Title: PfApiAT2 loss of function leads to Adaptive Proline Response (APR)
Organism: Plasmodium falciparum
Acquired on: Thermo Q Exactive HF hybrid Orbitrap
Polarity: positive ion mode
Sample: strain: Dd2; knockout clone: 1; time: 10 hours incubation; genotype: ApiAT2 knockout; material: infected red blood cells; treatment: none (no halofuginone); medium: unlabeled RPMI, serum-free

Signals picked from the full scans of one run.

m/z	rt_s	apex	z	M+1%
759.265	483	1.9e6	1	33
775.239	483	1.1e6	-	-
76.039	483	7.4e5	-	-
753.257	483	2.5e6	1	32
99.091	483	8.4e5	-	-
636.334	483	7.3e5	-	-
238.687	483	5.1e5	2	45
81.919	483	4.6e5	-	-
152.036	483	3.1e5	-	-
715.302	484	9.3e5	1	36
84.081	484	8.0e5	-	-
131.118	484	4.6e5	-	-
242.098	484	3.2e5	-	-
468.344	484	4.0e5	-	-
371.158	484	7.2e5	-	-
302.114	484	5.2e5	-	-
242.113	484	4.6e5	-	-
214.100	484	2.7e5	-	-
261.073	484	6.1e5	-	-
207.097	484	3.9e5	-	-
215.088	484	2.8e5	-	-
776.242	485	3.7e5	-	-
469.196	485	1.4e6	1	26
521.168	486	3.3e6	1	23
483.212	486	1.1e6	1	24
277.077	486	8.4e5	-	-
272.160	486	8.2e5	-	-
106.086	486	5.8e5	-	-
797.221	486	5.6e5	-	-
781.247	486	5.1e5	-	-
134.117	486	2.1e6	-	-
116.034	486	7.6e5	-	-
310.116	486	3.4e5	-	-
146.081	486	3.1e5	-	-
152.068	486	3.4e6	-	-
543.150	486	1.4e6	1	23
559.123	486	1.3e6	1	18
87.055	486	6.4e5	-	-
315.017	487	3.5e6	1	9
155.042	487	1.5e6	-	-
